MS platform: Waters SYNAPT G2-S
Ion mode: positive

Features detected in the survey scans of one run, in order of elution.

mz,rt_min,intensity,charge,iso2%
256.263,9.02,4.8e3,-,-
512.414,9.02,3.2e3,1,-
468.388,9.02,3.1e3,1,-
407.336,9.02,2.8e3,-,-
547.231,9.02,2.7e3,1,22
424.362,9.02,2.2e3,1,-
556.441,9.02,2.1e3,1,-
503.204,9.02,2.0e3,-,-
531.256,9.02,1.6e3,-,-
591.256,9.02,1.5e3,-,-
445.292,9.02,1.4e3,-,-
600.467,9.02,1.3e3,-,-
429.318,9.02,1.3e3,-,-
489.317,9.02,1.2e3,-,-
445.264,9.02,1.1e3,-,-
451.362,9.02,1.0e3,-,-
563.206,9.02,9.9e2,-,-
385.291,9.02,9.8e2,-,-
519.178,9.02,9.4e2,-,-
401.265,9.02,8.6e2,-,-
607.230,9.02,7.3e2,-,-
575.281,9.02,7.2e2,-,-
473.342,9.02,6.8e2,-,-
177.112,9.02,4.7e2,-,-
619.309,9.02,4.3e2,-,-
495.387,9.02,4.3e2,-,-
451.328,9.02,3.9e2,-,-
526.430,9.04,7.9e3,1,-
570.456,9.04,4.7e3,1,-
509.402,9.04,1.0e3,-,-
495.352,9.04,9.0e2,-,-
445.258,9.04,6.5e2,-,-
635.284,9.04,5.0e2,-,-
578.434,9.04,4.7e2,-,-
489.292,9.04,4.0e2,-,-
377.326,9.06,8.2e3,1,-
421.351,9.06,7.8e3,-,-
482.404,9.06,7.7e3,1,-
438.378,9.06,5.8e3,1,-
896.463,9.06,3.6e3,-,-
337.234,9.06,2.9e3,-,-
465.378,9.06,2.6e3,1,-
908.702,9.06,1.8e3,1,15
355.283,9.06,1.8e3,-,-
171.138,9.06,1.7e3,-,-
371.255,9.06,1.2e3,-,-
441.260,9.06,1.1e3,-,-
399.307,9.06,9.6e2,-,-
425.409,9.06,5.4e2,-,-
402.358,9.06,5.0e2,-,-
680.489,9.06,4.6e2,-,-
507.268,9.06,4.2e2,-,-
642.476,9.06,4.0e2,-,-
333.300,9.07,1.9e3,-,-
720.302,9.07,1.5e3,-,-
462.290,9.07,6.5e2,-,-
457.231,9.07,3.7e2,-,-
270.279,9.09,6.5e3,-,-
397.378,9.09,2.7e3,1,-
788.608,9.09,1.7e3,1,-
909.704,9.09,9.0e2,-,-
355.131,9.09,8.7e2,-,-
340.393,9.11,2.2e3,-,-
282.280,9.11,1.5e3,-,-
445.223,9.11,1.1e3,-,-
487.231,9.11,8.6e2,-,-
480.328,9.11,8.6e2,-,-
461.197,9.11,8.5e2,-,-
339.157,9.11,7.8e2,-,-
311.116,9.11,4.7e2,-,-
717.503,9.11,4.5e2,-,-
996.751,9.11,4.2e2,-,-
814.572,9.12,3.9e3,1,-
467.204,9.12,2.3e3,-,-
483.177,9.12,2.2e3,-,-
830.545,9.12,1.8e3,-,-
325.212,9.12,1.7e3,-,-
818.604,9.12,1.7e3,1,19
544.456,9.12,1.3e3,1,-
395.206,9.12,1.1e3,1,-
499.152,9.12,1.1e3,-,-
516.423,9.12,1.0e3,-,-
818.357,9.12,9.7e2,-,-
535.250,9.12,9.4e2,-,-
707.487,9.12,8.1e2,-,-
638.386,9.12,7.5e2,-,-
371.103,9.12,6.9e2,-,-
816.595,9.12,6.0e2,-,-
581.308,9.12,5.8e2,-,-
512.378,9.12,5.6e2,-,-
251.048,9.12,5.5e2,-,-
484.254,9.12,5.1e2,-,-
686.552,9.12,5.0e2,-,-
815.652,9.12,4.9e2,-,-
789.622,9.12,4.8e2,-,-
733.559,9.12,4.3e2,-,-
510.401,9.12,4.2e2,-,-
718.511,9.12,3.7e2,-,-
313.186,9.12,3.7e2,-,-
451.302,9.14,1.3e3,-,-
376.318,9.14,1.1e3,-,-
952.729,9.14,8.2e2,1,-
371.163,9.14,7.3e2,-,-
607.463,9.14,6.6e2,-,-
865.687,9.14,6.4e2,-,-
666.637,9.14,6.0e2,1,-
399.249,9.14,5.7e2,-,-
522.384,9.14,5.6e2,-,-
633.504,9.14,5.3e2,-,-
551.630,9.17,1.5e3,-,-
401.236,9.17,9.0e2,-,-
649.479,9.17,7.6e2,1,-
703.546,9.17,6.8e2,-,-
575.244,9.17,6.8e2,-,-
645.465,9.17,6.0e2,-,-
839.286,9.17,5.9e2,-,-
457.293,9.17,5.7e2,-,-
429.240,9.17,5.4e2,-,-
463.300,9.17,4.9e2,-,-
337.105,9.17,4.6e2,-,-
795.641,9.17,4.2e2,-,-
403.110,9.17,3.9e2,-,-
919.707,9.17,3.7e2,-,-
325.271,9.19,2.6e3,-,-
838.660,9.19,1.2e3,-,-
386.399,9.19,7.8e2,-,-
823.316,9.19,5.8e2,-,-
849.630,9.21,5.8e2,-,-
575.102,9.21,5.3e2,-,-
592.220,9.21,4.3e2,-,-
355.070,9.21,3.9e2,-,-
827.638,9.21,3.8e2,-,-
788.573,9.22,1.7e3,1,-
745.540,9.22,1.3e3,-,-
832.598,9.22,1.2e3,-,-
424.281,9.22,1.0e3,-,-
362.302,9.22,9.1e2,-,-
485.359,9.22,6.0e2,-,-
387.135,9.22,6.0e2,-,-
882.687,9.22,5.8e2,1,-
308.206,9.22,5.1e2,-,-
508.359,9.22,4.3e2,-,-
760.575,9.24,2.8e3,1,-
744.544,9.24,2.4e3,1,-
283.263,9.24,1.5e3,-,-
441.320,9.24,1.2e3,-,-
381.276,9.24,1.1e3,-,-
411.393,9.24,8.3e2,-,-
550.419,9.24,7.9e2,-,-
823.314,9.24,6.0e2,1,-
700.519,9.26,3.1e3,1,-
716.549,9.26,3.1e3,1,15
279.093,9.26,2.5e3,-,-
846.654,9.26,1.7e3,1,-
946.667,9.26,9.6e2,-,-
545.343,9.26,6.9e2,-,-
551.347,9.26,4.5e2,-,-
795.608,9.26,4.4e2,-,-
628.498,9.27,6.5e3,1,-
672.523,9.27,3.9e3,1,-
656.493,9.27,3.1e3,1,-
858.613,9.27,3.1e3,1,18
612.466,9.27,2.4e3,1,-
902.640,9.27,1.9e3,1,-
573.396,9.27,1.3e3,1,-
568.441,9.27,1.2e3,1,-
529.369,9.27,1.1e3,-,-
551.417,9.27,1.1e3,1,-
589.370,9.27,1.0e3,-,-
719.517,9.27,6.9e2,-,-
633.396,9.27,6.6e2,-,-
839.671,9.27,5.5e2,-,-
721.451,9.27,5.3e2,-,-
639.463,9.27,4.8e2,-,-
677.421,9.27,4.4e2,-,-
661.449,9.27,4.0e2,-,-
584.472,9.29,7.8e3,-,-
770.561,9.29,7.8e3,1,11
814.586,9.29,5.9e3,1,-
250.178,9.29,1.3e3,-,-
458.471,9.29,1.1e3,-,-
237.149,9.29,7.9e2,-,-
617.422,9.29,7.9e2,1,-
266.172,9.29,7.1e2,-,-
591.216,9.29,7.0e2,-,-
595.441,9.29,6.6e2,-,-
705.507,9.29,4.2e2,-,-
540.446,9.31,6.2e3,1,-
496.419,9.31,5.7e3,1,-
864.676,9.31,2.3e3,1,24
479.394,9.31,2.2e3,-,-
511.358,9.31,1.5e3,-,-
791.492,9.31,9.6e2,-,-
909.709,9.31,7.1e2,-,-
527.332,9.31,7.1e2,-,-
835.512,9.31,5.7e2,1,-
469.329,9.31,4.8e2,-,-
754.531,9.31,3.9e2,-,-
435.368,9.33,5.4e3,-,-
555.386,9.33,4.3e3,1,-
309.279,9.33,4.0e3,1,-
452.393,9.33,3.5e3,-,-
347.316,9.33,3.4e3,-,-
325.271,9.33,2.5e3,-,-
571.356,9.33,2.3e3,1,-
703.437,9.33,2.1e3,1,-
369.298,9.33,1.9e3,-,-
385.270,9.33,1.8e3,-,-
747.462,9.33,1.8e3,1,-
151.096,9.33,1.8e3,-,-
533.403,9.33,1.7e3,-,-
687.463,9.33,1.3e3,-,-
550.428,9.33,1.2e3,1,-
709.508,9.33,1.1e3,1,-
413.323,9.33,8.9e2,-,-
731.492,9.33,7.3e2,-,-
517.333,9.33,5.8e2,-,-
583.409,9.33,5.7e2,-,-
753.536,9.33,4.9e2,-,-
885.601,9.33,4.2e2,-,-
571.458,9.33,4.1e2,-,-
782.583,9.33,3.9e2,-,-
594.456,9.34,4.4e3,1,-
599.411,9.34,4.1e3,-,-
615.385,9.34,4.0e3,1,-
577.430,9.34,3.8e3,1,-
659.412,9.34,3.1e3,1,14
621.455,9.34,2.9e3,1,11
643.438,9.34,2.1e3,-,-
665.483,9.34,1.5e3,-,-
571.361,9.34,1.2e3,1,-
473.305,9.34,1.1e3,1,-
839.662,9.34,6.7e2,-,-
636.478,9.34,4.8e2,-,-
689.473,9.34,4.0e2,-,-
794.632,9.36,1.1e3,-,-
489.292,9.36,6.9e2,-,-
621.361,9.36,5.8e2,-,-
395.167,9.36,4.9e2,-,-
385.177,9.36,4.4e2,-,-
665.390,9.36,4.4e2,-,-
691.489,9.38,5.4e2,-,-
720.524,9.38,4.3e2,-,-
694.544,9.38,4.1e2,-,-
469.350,9.39,4.6e2,-,-
751.612,9.39,4.1e2,-,-
401.153,9.39,4.0e2,-,-
904.691,9.41,1.0e3,-,-
905.694,9.41,1.0e3,-,-
550.411,9.41,4.9e2,-,-
795.636,9.41,4.7e2,-,-
522.377,9.41,4.3e2,-,-
842.586,9.41,4.3e2,-,-
820.649,9.44,2.3e3,1,-
355.284,9.44,2.1e3,-,-
544.456,9.44,1.9e3,1,-
327.253,9.44,1.7e3,-,-
516.424,9.44,1.7e3,-,-
818.606,9.44,1.4e3,-,-
794.596,9.44,1.2e3,1,-
815.576,9.44,1.1e3,-,-
818.356,9.44,9.9e2,-,-
919.708,9.44,8.5e2,1,-
898.781,9.44,8.0e2,-,-
698.592,9.44,6.6e2,-,-
622.464,9.44,6.2e2,-,-
663.452,9.44,6.0e2,-,-
705.541,9.44,5.6e2,-,-
863.634,9.44,5.6e2,-,-
424.361,9.44,5.5e2,-,-
656.544,9.44,5.3e2,-,-
507.326,9.44,5.3e2,-,-
479.333,9.44,5.2e2,-,-
602.432,9.44,5.1e2,-,-
839.294,9.44,5.0e2,-,-
706.504,9.44,4.9e2,-,-
821.742,9.44,4.6e2,-,-
728.599,9.44,4.6e2,-,-
893.698,9.44,4.4e2,-,-
827.654,9.44,4.3e2,-,-
820.559,9.44,4.2e2,-,-
803.645,9.44,4.1e2,-,-
628.550,9.44,4.1e2,-,-
724.609,9.44,4.0e2,-,-
746.544,9.44,3.9e2,-,-
319.284,9.44,3.8e2,-,-
740.637,9.44,3.8e2,-,-
1052.817,9.44,3.7e2,1,-
565.385,9.46,2.1e3,-,-
236.167,9.46,7.8e2,-,-
830.542,9.46,6.2e2,-,-
784.582,9.46,5.4e2,-,-
759.563,9.46,5.1e2,-,-
733.552,9.46,5.1e2,-,-
745.538,9.46,4.7e2,-,-
745.590,9.46,4.6e2,-,-
704.549,9.46,4.1e2,-,-
724.521,9.46,3.8e2,-,-
582.457,9.47,1.0e3,-,-
815.649,9.47,8.4e2,1,-
677.473,9.47,7.5e2,-,-
841.667,9.47,7.1e2,1,-
789.629,9.47,6.0e2,-,-
705.497,9.47,5.5e2,-,-
787.589,9.47,5.1e2,-,-
661.503,9.47,4.5e2,-,-
646.454,9.47,4.0e2,-,-
494.351,9.47,4.0e2,-,-
523.359,9.49,2.6e3,-,-
283.263,9.49,2.1e3,-,-
818.617,9.49,1.9e3,1,-
483.366,9.49,1.5e3,-,-
794.600,9.49,1.0e3,-,-
794.720,9.49,9.7e2,-,-
487.208,9.49,9.5e2,-,-
240.232,9.49,9.1e2,-,-
841.582,9.49,7.9e2,-,-
758.568,9.49,7.8e2,1,63
435.365,9.49,6.3e2,-,-
550.432,9.49,5.5e2,-,-
812.576,9.49,5.4e2,-,-
612.470,9.49,4.9e2,-,-
703.534,9.49,4.8e2,-,-
905.678,9.49,4.5e2,-,-
801.634,9.49,4.4e2,-,-
768.544,9.49,4.4e2,-,-
827.629,9.49,4.0e2,-,-
455.336,9.49,3.7e2,-,-
790.645,9.49,3.7e2,-,-
774.591,9.51,1.7e3,1,22
465.316,9.51,9.0e2,-,-
761.571,9.51,5.0e2,-,-
716.551,9.51,4.9e2,-,-
594.458,9.51,4.2e2,-,-
761.598,9.51,4.1e2,-,-
730.566,9.53,2.2e3,1,-
481.293,9.53,1.1e3,-,-
301.074,9.53,6.5e2,-,-
628.503,9.53,6.4e2,-,-
350.254,9.53,6.2e2,-,-
838.665,9.53,5.9e2,-,-
579.328,9.53,5.1e2,-,-
680.492,9.53,5.1e2,-,-
686.538,9.54,2.9e3,-,-
284.294,9.54,1.8e3,-,-
540.443,9.54,1.2e3,-,-
799.555,9.54,5.9e2,-,-
724.514,9.54,5.1e2,-,-
517.332,9.54,5.1e2,-,-
629.499,9.54,4.6e2,-,-
642.513,9.56,3.1e3,1,-
797.553,9.56,7.4e2,-,-
686.549,9.56,6.9e2,-,-
585.474,9.56,6.1e2,-,-
418.265,9.56,4.5e2,-,-
678.476,9.56,4.1e2,-,-
337.104,9.56,3.8e2,-,-
598.487,9.58,3.9e3,-,-
733.515,9.58,2.5e3,1,-
642.517,9.58,1.5e3,-,-
962.732,9.58,9.1e2,1,-
550.340,9.58,6.7e2,-,-
814.592,9.58,5.9e2,1,-
777.536,9.58,4.9e2,-,-
711.503,9.59,4.2e3,-,-
510.435,9.59,3.9e3,1,-
554.462,9.59,3.5e3,-,-
425.409,9.59,1.9e3,1,-
540.448,9.59,8.9e2,-,-
512.419,9.59,4.5e2,-,-
672.522,9.59,3.9e2,-,-
368.425,9.61,7.6e3,1,4
689.489,9.61,6.2e3,-,-
405.357,9.61,4.0e3,-,-
449.382,9.61,2.6e3,-,-
466.410,9.61,2.2e3,-,-
385.235,9.61,1.1e3,-,-
361.331,9.61,9.7e2,-,-
383.313,9.61,6.1e2,-,-
776.542,9.61,5.5e2,-,-
750.602,9.61,5.2e2,-,-
482.373,9.61,5.2e2,-,-
481.869,9.61,4.3e2,-,-
399.286,9.61,4.2e2,-,-
667.477,9.63,6.0e3,-,-
495.307,9.63,4.2e2,-,-
717.504,9.63,3.8e2,-,-
623.450,9.65,7.7e3,-,-
645.463,9.65,6.6e3,2,-
732.519,9.65,7.7e2,-,-
771.554,9.65,4.3e2,-,-
644.457,9.66,2.2e3,-,-
750.610,9.66,7.9e2,1,-
593.418,9.66,7.6e2,-,-
733.539,9.66,7.6e2,-,-
194.117,9.66,4.3e2,-,-
579.424,9.68,8.4e3,-,-
600.434,9.68,1.3e3,-,-
577.429,9.68,4.9e2,-,-
557.411,9.71,6.8e3,-,-
